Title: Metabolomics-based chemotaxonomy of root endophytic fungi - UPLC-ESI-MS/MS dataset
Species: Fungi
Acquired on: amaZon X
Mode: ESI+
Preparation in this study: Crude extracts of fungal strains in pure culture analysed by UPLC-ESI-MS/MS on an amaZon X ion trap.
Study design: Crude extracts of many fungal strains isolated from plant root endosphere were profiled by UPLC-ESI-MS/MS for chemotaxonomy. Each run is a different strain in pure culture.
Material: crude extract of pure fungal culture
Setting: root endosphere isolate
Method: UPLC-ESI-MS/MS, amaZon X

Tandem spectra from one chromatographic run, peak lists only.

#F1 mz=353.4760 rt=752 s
334.0190 <9999>
335.0991 <6952>
284.9282 <6010>
301.2527 <5170>
295.1783 <4963>
293.0218 <3584>
251.0533 <2729>
332.0847 <2403>
309.1154 <2032>
167.1785 <1232>
278.9893 <754>
119.0821 <592>
310.9892 <465>
268.9550 <326>

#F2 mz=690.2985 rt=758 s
350.1338 <9999>
563.2738 <7314>
577.2476 <3596>
336.1104 <3464>
463.2234 <2888>
351.1772 <1827>
232.0744 <1424>
564.2206 <1262>
368.2350 <1213>
477.1812 <1135>
578.1362 <965>
337.1407 <576>
354.1655 <523>
218.0408 <472>
233.0396 <432>
250.0847 <412>
409.9535 <389>
464.1659 <377>

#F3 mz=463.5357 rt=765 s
355.1954 <9999>
356.1313 <2563>
447.2160 <1503>
445.2293 <391>
444.1801 <285>
426.2594 <222>
357.2256 <210>
403.1835 <207>

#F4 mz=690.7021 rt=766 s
563.2345 <9999>
350.1686 <8373>
451.2664 <7797>
673.2524 <5258>
671.2680 <4523>
577.2238 <3923>
463.2373 <3159>
336.0604 <2885>
517.3354 <2264>
411.2908 <2024>
452.2376 <1968>
578.2251 <1961>
655.2421 <1774>
351.0793 <1523>
672.3053 <1514>
670.7533 <1445>
653.2888 <1434>
393.2604 <1415>

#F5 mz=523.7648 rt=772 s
207.1034 <9999>
505.2721 <8456>
225.1872 <6708>
339.2102 <6157>
462.3350 <5410>
299.1454 <5146>
480.0263 <5097>
501.5858 <4870>
442.0584 <4621>
337.1601 <4453>
484.0348 <4406>
359.1787 <4326>
479.2607 <4323>
447.1469 <4304>
502.9283 <4160>
482.8677 <4157>
482.1577 <3942>
347.0741 <3733>

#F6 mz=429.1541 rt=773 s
411.2622 <9999>
285.1171 <8158>
409.2509 <5488>
393.2982 <4399>
410.2395 <3132>
383.2833 <2173>
412.2410 <2156>
286.1460 <1985>
327.1572 <1736>
391.2208 <1477>
303.1237 <1355>
257.1562 <1277>
283.2010 <1148>
287.1287 <1105>
267.1087 <876>
325.2076 <762>
282.0415 <732>
324.3943 <691>

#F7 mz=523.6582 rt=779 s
151.0667 <9999>
505.9950 <7001>
477.1624 <6425>
225.0654 <6078>
505.2026 <5966>
506.2644 <5449>
328.1781 <5361>
442.1128 <4978>
507.0419 <4912>
505.5573 <4838>
462.3124 <4765>
486.0719 <4484>
493.3795 <4372>
480.0461 <4238>
383.2658 <4167>
256.9906 <4123>
455.4065 <4079>
152.0842 <3928>

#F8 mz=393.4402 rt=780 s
375.2301 <9999>
309.1924 <8461>
323.2065 <5556>
267.0801 <5317>
268.1423 <5224>
269.1396 <4580>
376.2031 <2863>
291.1697 <2468>
211.1090 <2047>
311.1587 <2002>
213.1266 <1941>
335.1723 <1805>
249.0159 <1776>
295.0096 <1659>
253.2040 <1545>
305.2109 <1531>
199.0208 <1431>
310.1487 <1337>

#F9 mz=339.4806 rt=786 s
321.2480 <9999>
303.2650 <2739>
322.2494 <1936>
269.2070 <877>
241.1509 <836>
255.1790 <775>
304.2542 <774>
227.1554 <691>
213.1583 <625>
209.1627 <533>
237.1658 <521>
199.0767 <515>
185.1630 <510>
283.1736 <470>
251.1822 <455>
195.1304 <449>
219.1997 <417>
177.1514 <382>

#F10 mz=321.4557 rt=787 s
303.2406 <9999>
304.2659 <2820>
290.0784 <1449>
177.0282 <1125>
123.1454 <891>
111.0781 <873>
151.1947 <850>
291.1388 <806>
149.1023 <638>
165.1364 <558>
233.1198 <498>
247.1826 <493>
189.9540 <472>
135.0912 <465>
265.0529 <429>
179.2060 <421>
298.7433 <328>
206.1387 <325>

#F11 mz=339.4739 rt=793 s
321.2413 <9999>
322.1508 <4316>
241.0200 <2663>
303.1764 <1950>
278.9292 <1741>
237.2011 <1677>
270.2115 <1664>
236.0844 <1532>
336.0850 <1372>
333.3671 <1324>
194.2093 <1255>
168.8788 <1192>
314.9963 <1158>
312.1724 <1119>
227.2112 <1103>
124.9324 <1103>
177.0792 <1003>
225.9780 <937>

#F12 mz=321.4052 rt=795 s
290.0818 <9999>
189.9773 <1655>
161.9875 <1280>
303.2294 <1274>
291.1425 <875>
272.0675 <434>
277.2720 <374>
199.1781 <314>
163.0103 <280>
304.1870 <246>
191.9861 <241>
231.9906 <200>

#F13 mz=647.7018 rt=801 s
441.2462 <9999>
591.2971 <4336>
385.1458 <4084>
592.2714 <1980>
442.2134 <1935>
291.0450 <1931>
329.0880 <1776>
347.1961 <1712>
611.3430 <1343>
386.1749 <844>
235.0204 <828>
535.1785 <784>
536.3521 <600>
443.2629 <502>
273.0463 <425>
547.2315 <413>
593.3092 <376>
630.3065 <363>

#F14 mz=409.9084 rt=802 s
391.2657 <9999>
393.2389 <4279>
285.0702 <4184>
283.1070 <3901>
392.2470 <3444>
307.1779 <2422>
267.1441 <2137>
325.1884 <2052>
373.3119 <1926>
321.1564 <1889>
390.2068 <1758>
363.2358 <1640>
173.1099 <1601>
265.1771 <1379>
281.2142 <1317>
195.0782 <1311>
339.1217 <1290>
229.0098 <1271>

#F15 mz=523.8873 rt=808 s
463.2556 <9999>
464.2634 <2531>
365.2103 <1095>
283.1770 <853>
504.5081 <680>
403.1919 <612>
465.2828 <606>
506.4718 <606>
381.2787 <596>
366.2273 <508>
479.2315 <439>
507.0879 <433>
268.1808 <400>
387.8759 <393>
504.0454 <376>
270.1443 <357>
211.0801 <338>
367.0850 <316>

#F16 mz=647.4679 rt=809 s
441.2383 <9999>
591.3095 <4462>
385.1725 <3779>
329.1527 <2514>
442.2141 <2104>
592.3461 <1732>
347.1429 <1678>
291.0505 <1492>
235.0217 <1368>
534.1447 <1272>
535.2457 <1162>
645.3369 <987>
386.2119 <981>
292.0854 <660>
348.1213 <600>
311.0682 <483>
423.1249 <467>
601.4213 <464>

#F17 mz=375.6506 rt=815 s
249.1183 <9999>
251.1322 <6576>
250.1147 <3169>
223.1239 <2517>
252.1730 <1960>
209.1127 <1650>
277.1168 <1426>
263.1572 <1194>
291.1800 <1002>
235.1433 <926>
305.1674 <921>
195.0649 <886>
157.1031 <797>
221.1569 <570>
224.1232 <566>
234.0611 <539>
211.1190 <519>
278.1194 <504>

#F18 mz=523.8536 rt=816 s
177.0226 <9999>
461.1688 <8695>
339.1424 <7006>
504.4380 <6811>
505.3135 <6679>
381.3734 <6547>
365.3029 <6259>
502.0949 <5981>
507.1995 <5971>
459.1463 <5600>
268.2687 <5590>
465.2248 <5580>
480.3481 <4731>
207.1439 <4729>
442.2518 <4611>
221.0591 <4492>
151.1061 <4333>
514.7134 <4294>

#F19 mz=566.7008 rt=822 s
387.1787 <9999>
341.2695 <8437>
387.6761 <5161>
388.2047 <4567>
342.2705 <1815>
388.7323 <1670>
386.1805 <853>
415.1497 <695>
359.2339 <693>
386.7269 <659>
242.9863 <628>
507.1501 <627>
254.1326 <471>
433.1275 <460>
489.1921 <448>
509.1959 <422>
389.2909 <385>
508.9993 <352>

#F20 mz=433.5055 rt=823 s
415.3699 <9999>
415.1467 <7226>
264.9901 <6230>
316.0218 <4643>
149.9593 <4130>
230.0531 <4033>
414.2419 <3789>
394.7090 <3181>
121.0524 <2700>
306.0530 <2629>
423.1207 <2512>
299.3340 <2473>
431.2310 <2052>
340.1465 <2025>
189.0842 <1573>
375.1779 <1526>
260.9271 <1273>
416.3956 <1063>

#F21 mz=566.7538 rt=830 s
551.3140 <9999>
511.3738 <4065>
548.3420 <1141>
327.1753 <985>
357.1949 <842>
507.3209 <674>
520.1356 <538>
550.1885 <508>
550.5216 <502>
387.1577 <496>
521.3005 <474>
544.4657 <473>
313.2670 <437>
549.5096 <414>
297.1596 <392>
547.2607 <354>
455.2399 <346>
521.0725 <340>

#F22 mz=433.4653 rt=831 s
414.3186 <9999>
415.2679 <5537>
391.2462 <4992>
396.3830 <3557>
387.0574 <3440>
281.0078 <3086>
165.0244 <2130>
390.1468 <2109>
272.1161 <1930>
396.1855 <1853>
377.2672 <1654>
356.1469 <1634>
362.2259 <1586>
400.1481 <1576>
416.0987 <1483>
162.9387 <1450>
283.1901 <1448>
269.0231 <1443>

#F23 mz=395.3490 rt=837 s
311.1657 <9999>
377.2522 <9799>
269.1118 <4460>
293.1812 <2849>
378.2764 <2496>
307.2359 <1954>
251.1398 <1850>
312.1518 <1559>
325.1859 <1278>
241.0738 <1157>
297.1370 <1009>
237.1800 <823>
268.1063 <810>
279.2311 <748>
308.1813 <731>
253.1388 <709>
199.1150 <627>
335.1926 <616>

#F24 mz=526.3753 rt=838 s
270.2405 <9999>
300.2344 <2331>
271.2520 <1881>
508.4024 <828>
282.2562 <624>
301.1124 <385>
301.3151 <291>
509.5671 <242>
508.5236 <231>

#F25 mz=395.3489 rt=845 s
311.1904 <9999>
377.2715 <9159>
269.1464 <5649>
251.1053 <3894>
293.1667 <2311>
268.2062 <2154>
375.2753 <2087>
307.2302 <1810>
283.1930 <1750>
378.2817 <1498>
325.1932 <1482>
253.1196 <1474>
335.2119 <1348>
270.1395 <1312>
376.1498 <1263>
136.0107 <1138>
199.1471 <1058>
312.1725 <883>

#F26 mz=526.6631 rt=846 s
270.2589 <9999>
300.2588 <1813>
271.2690 <1561>
508.4250 <704>
301.2203 <559>
282.2534 <507>
283.2684 <429>
327.1720 <320>
484.2053 <314>

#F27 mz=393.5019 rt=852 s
149.0013 <9999>
281.1464 <5380>
279.0261 <5029>
167.0087 <2361>
280.0762 <1462>
150.0005 <1300>
113.1137 <1117>
260.8463 <953>
375.2498 <752>
282.1085 <744>
259.9098 <550>
267.1466 <268>
268.2040 <238>
113.9560 <219>
249.0456 <213>
292.0842 <203>

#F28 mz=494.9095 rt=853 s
270.2629 <9999>
460.1600 <6127>
475.3085 <4006>
461.2494 <3235>
242.1830 <3210>
268.2481 <3166>
255.0569 <2964>
476.2605 <2964>
478.4373 <2680>
473.7503 <2162>
411.1036 <2151>
478.1772 <2119>
462.2120 <2080>
283.0929 <1943>
271.3333 <1888>
447.2549 <1841>
477.1485 <1776>
213.0866 <1673>

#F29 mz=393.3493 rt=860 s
148.9895 <9999>
279.0673 <6938>
268.1499 <2707>
281.1078 <2649>
166.9813 <2585>
149.9779 <1611>
269.1530 <1438>
260.7364 <1256>
113.1369 <1221>
260.1580 <1120>
375.3172 <971>
278.2982 <851>
270.0774 <828>
280.0966 <826>
279.8524 <770>
267.1088 <685>
282.0556 <648>
195.0961 <536>

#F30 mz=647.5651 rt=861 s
441.2059 <9999>
591.2906 <3977>
385.2242 <3745>
592.3049 <3081>
442.2094 <2602>
329.1232 <1622>
386.1652 <1578>
234.9700 <1477>
645.4043 <1463>
527.3147 <1312>
291.0839 <1257>
347.0816 <1147>
593.3003 <963>
489.2365 <891>
443.2079 <854>
348.0750 <740>
475.4033 <726>
630.3809 <718>

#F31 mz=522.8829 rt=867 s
270.2918 <9999>
298.2903 <9242>
299.3640 <1891>
505.2291 <975>
271.2745 <874>
255.0968 <654>
324.2209 <545>
296.2271 <474>
395.0584 <444>
274.0844 <437>
297.3264 <434>
268.3273 <430>
272.3357 <427>
247.8988 <398>
175.1469 <346>
392.2448 <338>
460.1281 <336>
239.1294 <312>

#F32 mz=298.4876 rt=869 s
280.0112 <9999>
180.0205 <5214>
279.1273 <491>
147.0219 <312>
242.1200 <287>
182.0408 <260>
252.0638 <259>
280.8319 <244>
153.0666 <243>
281.1566 <235>
230.1600 <231>
180.9317 <211>
262.0223 <206>

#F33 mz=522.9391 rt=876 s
465.2994 <9999>
270.3197 <6191>
297.1269 <5810>
298.2871 <4904>
407.2227 <3061>
296.2827 <2971>
505.1562 <1987>
255.1278 <1651>
225.2320 <1415>
236.9661 <1407>
299.3121 <1297>
283.1403 <1249>
239.0931 <1229>
475.7545 <975>
463.1178 <967>
335.8035 <929>
450.8345 <915>
506.2924 <885>

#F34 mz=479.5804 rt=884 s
197.0558 <9999>
461.2682 <3420>
421.2173 <2741>
438.7015 <2240>
457.7573 <2042>
458.2784 <1925>
239.0457 <1737>
463.3906 <1626>
459.1788 <1590>
196.0128 <1546>
336.2109 <1492>
465.7411 <1377>
458.7128 <1369>
463.0934 <1350>
351.0559 <1327>
419.2715 <1290>
311.0336 <1273>
306.1976 <1132>

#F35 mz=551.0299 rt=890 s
535.3666 <9999>
298.3458 <4487>
299.3408 <1828>
505.2253 <820>
283.0845 <808>
491.1848 <590>
506.2136 <450>
447.1838 <372>
297.1532 <357>
296.2953 <319>
533.2838 <297>
489.2472 <294>
504.0529 <278>
533.0781 <276>
385.0444 <271>
534.4183 <262>
491.4718 <256>
177.1814 <254>

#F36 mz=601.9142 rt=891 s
557.2978 <9999>
448.2773 <6661>
449.2018 <4301>
582.3956 <3891>
228.0536 <3821>
436.2407 <3649>
414.2721 <3542>
491.1837 <3432>
475.2417 <3385>
429.2527 <3341>
583.2278 <3135>
527.4199 <2968>
600.2495 <2733>
543.4479 <2694>
323.1124 <2658>
408.0233 <2586>
562.2404 <2501>
535.2429 <2452>

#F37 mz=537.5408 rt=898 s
255.1091 <9999>
197.0685 <1461>
256.0599 <1046>
253.1231 <428>
213.0239 <413>
491.2172 <388>
492.2723 <300>
479.2410 <274>
279.1158 <250>
198.0486 <233>
493.1167 <201>

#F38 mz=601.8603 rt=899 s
265.3171 <9999>
415.1614 <8139>
582.5163 <6542>
583.6201 <5810>
585.2961 <5576>
339.1912 <4831>
475.2431 <4494>
545.2511 <4316>
443.2871 <4160>
541.2377 <4013>
464.2705 <3957>
564.3187 <3823>
558.3669 <3803>
247.1485 <3161>
529.3927 <3108>
570.3030 <2817>
584.1055 <2771>
491.0481 <2741>

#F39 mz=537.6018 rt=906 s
255.1048 <9999>
197.1080 <1242>
497.2039 <1153>
256.1580 <1103>
213.0562 <918>
491.3855 <672>
488.3973 <465>
496.1291 <446>
283.2072 <418>
506.1273 <374>
252.1463 <371>
518.3265 <320>
385.2718 <317>
257.0671 <309>
342.1835 <307>
287.0529 <306>
519.1750 <298>
293.1469 <290>

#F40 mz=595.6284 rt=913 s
313.1232 <9999>
255.1059 <3191>
271.0908 <2124>
314.1422 <1578>
272.1018 <432>
213.0222 <244>
273.0678 <228>

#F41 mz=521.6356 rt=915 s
461.3225 <9999>
462.3112 <4804>
239.0526 <3723>
386.3444 <1605>
481.3015 <1568>
463.2425 <1050>
502.2518 <1022>
475.1394 <624>
385.1942 <622>
503.1762 <620>
295.2484 <606>
477.2098 <603>
474.7650 <502>
271.1146 <448>
296.3167 <401>
512.8002 <395>
463.5107 <367>
363.2590 <361>

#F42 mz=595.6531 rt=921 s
313.1471 <9999>
255.1172 <2561>
271.1256 <2263>
314.1270 <1407>
256.2750 <245>
272.0886 <243>
510.2915 <221>
356.0883 <214>

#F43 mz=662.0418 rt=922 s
551.2285 <9999>
495.2278 <7543>
489.3320 <6493>
607.2684 <5585>
405.1896 <2707>
490.3406 <1775>
406.2554 <711>
551.6771 <269>
491.3541 <237>
467.4013 <227>

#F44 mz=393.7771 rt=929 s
268.1067 <9999>
269.1298 <3344>
267.1304 <1570>
335.2209 <1446>
211.1729 <958>
251.1136 <788>
270.1819 <704>
199.0722 <702>
375.2999 <684>
253.0872 <629>
225.1758 <507>
309.1196 <405>
283.1713 <369>
134.0966 <345>
323.1971 <332>
227.1072 <317>
213.1299 <309>
291.1526 <297>

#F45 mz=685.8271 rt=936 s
515.2889 <9999>
405.2133 <2846>
514.3344 <2712>
377.4280 <2578>
515.5248 <2081>
429.0342 <2058>
269.0843 <1993>
630.3539 <1907>
649.4280 <1858>
493.1779 <1705>
519.9283 <1460>
666.2098 <1335>
466.2097 <1288>
598.3031 <1255>
430.0201 <1197>
668.2437 <1052>
641.8349 <996>
629.1797 <980>

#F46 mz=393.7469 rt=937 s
268.1320 <9999>
269.1114 <2671>
267.1677 <1854>
335.1854 <989>
251.0773 <906>
211.1391 <883>
309.1616 <693>
134.1038 <657>
375.2076 <634>
323.1937 <590>
283.2592 <572>
199.0545 <527>
291.2612 <453>
336.1624 <415>
185.1231 <384>
241.1056 <356>
265.1063 <337>
171.0472 <313>

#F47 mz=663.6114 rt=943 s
607.2711 <9999>
551.2642 <7768>
552.2648 <3352>
495.1777 <2595>
608.1887 <2013>
496.1965 <1388>
549.2880 <910>
608.3594 <654>
550.2328 <526>
490.3409 <387>
553.2474 <386>
336.1204 <334>
497.1972 <263>

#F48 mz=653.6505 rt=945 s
371.1804 <9999>
329.1403 <3169>
313.1393 <3015>
372.2050 <1878>
271.0822 <925>
330.1791 <427>
315.2556 <343>
314.2187 <335>
331.2277 <326>
255.0900 <293>
595.3328 <260>
497.2247 <251>
553.4220 <229>

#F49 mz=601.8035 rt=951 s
349.1612 <9999>
350.1665 <2057>
545.4337 <1224>
459.2730 <1070>
460.2991 <509>
319.1331 <323>
488.3625 <311>
487.3086 <305>
542.1016 <297>
599.4669 <235>
528.4884 <226>
531.2572 <212>
361.1468 <211>

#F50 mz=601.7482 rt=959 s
349.1416 <9999>
459.3181 <1743>
350.1804 <1194>
460.2702 <661>
418.1840 <471>
488.3040 <456>
434.6911 <427>
582.5224 <422>
487.0225 <402>
415.2424 <384>
471.2829 <348>
458.1790 <298>
557.3193 <296>
352.1778 <272>
350.9641 <269>
583.5233 <254>
428.0531 <248>
545.1467 <231>

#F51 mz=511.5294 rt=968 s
283.1008 <9999>
327.1531 <4741>
256.2661 <2164>
495.2878 <1897>
284.2239 <1850>
177.0499 <1614>
457.2902 <1532>
311.2308 <1204>
493.2027 <1157>
465.2858 <1153>
490.8387 <1055>
469.1264 <1006>
453.3138 <1005>
239.2243 <965>
448.9593 <924>
395.1058 <894>
494.9204 <858>
328.0052 <834>

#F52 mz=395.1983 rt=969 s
377.2318 <9999>
311.1624 <9086>
269.1530 <7060>
268.1021 <4973>
267.0723 <3510>
293.1576 <3069>
350.1437 <2140>
134.1156 <1756>
349.1693 <1714>
251.1130 <1688>
376.7130 <1669>
378.2537 <1588>
335.2281 <1577>
373.3769 <1511>
376.1757 <1461>
312.1819 <1443>
249.1991 <1421>
223.2448 <1249>

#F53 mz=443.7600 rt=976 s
318.1561 <9999>
344.2252 <9359>
374.2384 <7197>
262.0499 <7114>
261.0255 <6752>
337.1083 <5737>
209.0863 <5371>
271.0420 <4196>
425.2302 <3974>
389.1044 <3820>
399.6686 <3813>
245.9905 <3557>
428.8301 <3344>
423.2448 <3300>
248.2093 <3269>
397.0087 <3239>
367.1095 <3051>
373.0531 <2871>

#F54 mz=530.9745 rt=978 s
349.1154 <9999>
485.3736 <3979>
493.3617 <2912>
486.2336 <2427>
333.1975 <2385>
529.2604 <2330>
515.2582 <2306>
513.1028 <2291>
440.0532 <2046>
468.2407 <2025>
489.1513 <1960>
459.9618 <1716>
514.9316 <1682>
224.1214 <1658>
345.2807 <1603>
337.1126 <1588>
445.1781 <1562>
359.1165 <1534>

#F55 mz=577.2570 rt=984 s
575.3094 <9999>
535.3198 <8178>
295.1347 <5956>
536.3253 <4975>
237.1257 <2888>
575.4460 <1730>
405.1175 <1620>
253.0263 <1478>
393.1227 <1110>
559.2414 <863>
265.2885 <751>
406.1978 <659>
355.0245 <598>
484.4013 <535>
195.1488 <525>
518.4913 <507>
533.1585 <491>
567.6177 <491>

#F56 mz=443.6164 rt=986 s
261.1273 <9999>
427.2406 <8544>
425.2708 <4482>
400.1699 <3503>
374.2020 <3401>
424.4354 <3217>
397.2551 <3178>
389.0870 <3044>
275.7407 <2961>
329.2094 <2944>
262.1126 <2859>
337.0245 <2839>
263.1468 <2802>
399.1709 <2453>
199.0537 <2416>
318.1371 <2336>
184.9315 <2219>
217.9971 <2186>

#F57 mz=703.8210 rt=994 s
569.2882 <9999>
419.1041 <6489>
420.0738 <1589>
577.1732 <1059>
263.1154 <919>
350.0345 <759>
570.2422 <726>
641.9954 <684>
685.2388 <544>
257.1156 <543>
268.0533 <401>
351.1469 <301>
590.2096 <297>
284.9565 <294>
684.5258 <291>
430.0291 <274>
433.2722 <273>
599.2406 <251>

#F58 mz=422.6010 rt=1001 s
336.2354 <9999>
337.2399 <4209>
134.0826 <3679>
350.3014 <854>
148.0690 <751>
195.1179 <749>
322.1989 <716>
338.2453 <695>
351.3171 <659>
135.0912 <420>
296.1854 <393>
297.1404 <358>
323.2277 <354>
377.2740 <335>
120.1115 <211>

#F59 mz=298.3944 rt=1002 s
280.0184 <9999>
179.9924 <4477>
153.0249 <666>
279.1422 <457>
180.8477 <270>
278.1590 <235>
254.2620 <216>
280.8211 <212>
253.1315 <203>

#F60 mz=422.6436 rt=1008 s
336.2258 <9999>
337.2097 <3625>
134.0831 <1623>
350.2555 <1015>
148.1499 <817>
322.1955 <533>
323.2066 <507>
351.2648 <486>
338.2651 <447>
352.1840 <332>
296.1652 <249>
162.1191 <224>
